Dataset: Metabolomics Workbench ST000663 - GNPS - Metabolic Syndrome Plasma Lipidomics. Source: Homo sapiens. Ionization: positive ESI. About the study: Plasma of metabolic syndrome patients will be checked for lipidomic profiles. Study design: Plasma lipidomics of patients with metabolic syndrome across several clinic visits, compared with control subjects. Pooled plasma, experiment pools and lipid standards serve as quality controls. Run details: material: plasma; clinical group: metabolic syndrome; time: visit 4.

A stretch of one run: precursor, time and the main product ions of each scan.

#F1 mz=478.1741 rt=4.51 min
73.049 5.3; 88.113 100.0; 207.031 18.9; 209.014 4.7; 221.081 21.2; 223.063 28.9; 225.040 5.7; 265.018 5.3; 266.993 26.8; 281.051 87.5; 285.002 8.6; 297.082 41.5; 299.067 5.0; 355.066 96.9; 371.101 96.3; 478.174 25.5

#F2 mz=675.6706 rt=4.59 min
124.998 4.0; 184.073 64.7; 185.074 22.4; 186.079 5.6; 321.319 16.6; 338.341 100.0; 615.412 12.0; 634.428 4.2; 637.439 4.2; 675.674 30.5

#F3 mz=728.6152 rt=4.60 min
113.134 4.4; 149.023 30.7; 167.032 9.7; 279.158 11.8; 338.285 7.8; 391.282 100.0; 728.610 7.7

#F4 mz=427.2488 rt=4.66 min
152.926 5.4; 164.983 7.5; 179.002 7.8; 194.992 6.1; 195.004 4.1; 247.059 32.1; 341.037 2.7; 367.015 14.0; 427.253 100.0

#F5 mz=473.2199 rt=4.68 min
147.020 10.3; 165.030 4.0; 305.034 5.0; 361.096 9.9; 417.158 100.0; 473.220 39.2

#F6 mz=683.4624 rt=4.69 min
59.062 3.8; 119.085 2.0; 219.172 4.0; 454.155 1.9; 460.460 1.9; 500.430 25.6; 511.182 2.0; 532.272 4.1; 621.308 8.9; 622.296 16.7; 622.310 15.6; 623.321 35.4; 624.433 32.4; 666.343 16.1; 683.471 100.0

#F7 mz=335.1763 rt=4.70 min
57.075 7.1; 149.021 35.6; 159.136 3.0; 216.959 13.9; 256.960 32.2; 256.971 7.6; 271.200 3.9; 271.212 11.7; 335.177 100.0

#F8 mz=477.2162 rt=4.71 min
57.074 5.0; 159.082 6.0; 193.039 5.7; 215.143 12.6; 223.053 22.8; 241.065 6.9; 243.172 4.6; 271.207 23.2; 279.115 33.9; 297.127 5.1; 305.032 21.9; 335.176 52.1; 361.094 33.4; 417.156 100.0

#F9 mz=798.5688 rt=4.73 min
184.072 41.1; 391.275 8.7; 556.525 5.8; 621.294 6.1; 780.545 89.8; 798.559 100.0

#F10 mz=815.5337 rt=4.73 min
116.972 10.8; 184.076 7.0; 195.034 100.0; 219.181 6.3; 556.536 14.1; 622.304 6.4; 643.271 6.5; 643.294 16.9; 718.573 22.9; 719.270 34.4; 719.308 6.9; 737.280 7.0; 755.249 21.1; 781.556 9.5; 797.566 9.6

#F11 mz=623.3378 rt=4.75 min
223.052 14.4; 224.054 10.0; 225.055 5.4; 271.205 6.0; 272.209 7.9; 273.213 5.4; 279.114 9.7; 280.119 11.8; 281.121 6.4; 335.176 8.6; 336.179 12.2; 337.182 10.6; 434.159 6.0; 435.158 6.5; 453.122 4.9; 454.124 22.4; 455.128 22.3; 509.179 10.4; 510.184 54.6; 511.190 100.0; 566.249 22.7; 567.251 76.0

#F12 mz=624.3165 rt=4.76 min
216.142 1.1; 223.050 2.6; 224.056 2.7; 225.059 3.1; 272.208 2.3; 280.117 3.3; 281.121 2.8; 336.180 2.6; 337.181 2.6; 398.068 2.3; 435.156 2.2; 436.166 1.4; 454.126 1.9; 455.133 4.6; 456.129 4.4; 510.190 6.8; 511.188 11.7; 512.192 18.7; 566.255 1.9; 567.249 7.9; 568.256 15.6; 624.318 100.0

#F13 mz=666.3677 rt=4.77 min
509.178 10.0; 565.248 4.2; 621.308 77.8; 666.367 100.0

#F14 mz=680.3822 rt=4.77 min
59.063 55.5; 60.063 4.9; 279.114 7.2; 453.118 6.8; 509.183 29.6; 565.244 20.2; 621.309 100.0; 622.318 6.9

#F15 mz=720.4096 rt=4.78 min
100.113 9.6; 184.076 11.1; 433.156 2.6; 604.200 1.5; 621.311 17.7; 622.314 1.6; 660.235 0.8; 660.259 1.6; 678.264 2.5; 720.413 100.0

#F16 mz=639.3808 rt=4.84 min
223.052 5.6; 272.209 4.4; 279.114 5.9; 280.118 4.6; 335.177 6.0; 336.180 7.4; 453.122 6.9; 454.126 10.2; 509.184 17.6; 510.188 33.4; 565.246 7.9; 566.250 34.3; 621.309 8.9; 622.310 100.0

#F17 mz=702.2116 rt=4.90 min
149.048 3.1; 184.074 5.9; 223.064 16.8; 267.002 10.4; 281.052 18.0; 297.082 8.4; 299.060 3.7; 315.102 5.1; 341.017 36.5; 355.070 61.2; 359.029 6.6; 371.101 66.0; 429.090 53.5; 445.121 40.6; 519.125 2.9; 535.859 4.2; 643.303 5.6; 644.299 3.9; 651.157 3.5; 667.176 16.8; 685.182 7.1; 702.209 100.0

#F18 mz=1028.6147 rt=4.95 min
509.183 4.5; 565.245 7.7; 621.308 100.0; 638.334 31.7; 1028.608 12.0

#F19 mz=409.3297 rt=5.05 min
57.074 4.1; 71.086 4.3; 149.023 100.0; 150.027 52.0; 167.032 16.2; 168.042 4.7; 279.160 4.0; 280.161 5.9; 392.288 57.9

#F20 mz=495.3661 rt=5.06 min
104.065 5.0; 125.058 7.2; 153.054 28.5; 301.145 14.1; 349.000 9.1; 374.942 4.7; 392.954 9.6; 413.252 46.1; 413.274 28.0; 419.357 92.0; 495.370 100.0

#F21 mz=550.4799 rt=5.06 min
88.114 84.2; 221.081 21.2; 336.126 32.7; 369.128 6.8; 490.247 100.0; 508.260 26.8; 508.275 13.4

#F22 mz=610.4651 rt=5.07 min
165.092 29.2; 184.074 4.2; 266.991 4.6; 281.044 6.5; 281.051 9.4; 355.062 17.5; 355.076 2.8; 371.107 2.7; 431.388 66.4; 490.252 14.8; 490.307 4.1; 550.374 4.4; 593.450 5.7; 595.424 6.8; 610.464 100.0

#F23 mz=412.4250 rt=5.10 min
59.063 40.0; 149.020 8.9; 150.029 4.4; 292.939 12.4; 395.349 7.2; 412.425 100.0

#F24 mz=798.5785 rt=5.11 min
149.024 22.2; 167.034 7.1; 184.075 23.6; 261.148 4.6; 279.159 12.7; 391.284 100.0; 697.516 5.6; 780.549 21.4

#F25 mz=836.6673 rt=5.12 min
165.091 83.2; 237.243 5.7; 391.298 5.8; 428.358 4.1; 428.389 12.1; 429.370 100.0; 446.397 54.0; 493.487 12.6; 494.488 12.7; 503.284 14.9; 694.527 5.2; 713.473 7.9; 714.493 11.6; 732.504 8.7; 774.451 11.0; 774.524 8.9; 776.389 4.1; 776.478 47.3; 776.521 13.0; 818.562 9.9; 818.590 5.6; 836.678 47.9

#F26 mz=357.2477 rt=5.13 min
86.098 5.0; 118.921 5.8; 136.935 5.2; 162.948 35.7; 176.949 2.4; 180.955 5.4; 236.238 7.5; 240.023 4.1; 264.272 8.7; 348.242 30.9; 348.266 5.0; 357.249 100.0

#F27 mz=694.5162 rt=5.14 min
184.084 1.1; 236.243 1.9; 252.234 0.7; 264.272 1.0; 280.261 3.1; 346.013 2.3; 357.250 1.5; 448.785 5.2; 474.464 12.5; 477.201 1.4; 492.477 11.0; 579.530 18.6; 602.976 1.5; 610.405 0.8; 622.459 0.8; 624.407 1.6; 628.421 1.6; 654.408 9.9; 654.438 2.4; 664.982 13.6; 694.518 100.0

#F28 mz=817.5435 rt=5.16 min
163.112 6.0; 179.107 4.1; 219.174 13.9; 364.188 4.6; 470.225 8.5; 503.287 3.1; 526.287 7.5; 526.311 3.8; 576.269 15.4; 582.354 2.7; 632.330 24.5; 688.392 55.8; 713.491 2.9; 724.471 2.5; 744.451 23.6; 757.535 7.6; 800.517 11.1; 817.541 100.0

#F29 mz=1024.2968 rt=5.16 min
184.077 22.7; 638.472 20.7; 639.453 5.9; 675.540 93.2; 676.528 15.2; 676.564 24.4; 687.032 9.2; 697.498 6.2; 697.528 92.7; 698.534 34.1; 1024.294 100.0

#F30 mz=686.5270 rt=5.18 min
149.023 2.9; 165.090 4.8; 184.074 40.7; 252.237 3.8; 330.032 2.9; 343.022 10.9; 355.073 5.6; 391.281 10.1; 413.247 4.4; 429.083 5.0; 430.083 6.1; 431.094 7.8; 497.388 5.4; 514.461 14.6; 514.486 5.8; 638.450 30.8; 645.291 4.8; 656.997 6.2; 669.426 4.8; 675.541 72.8; 686.526 100.0
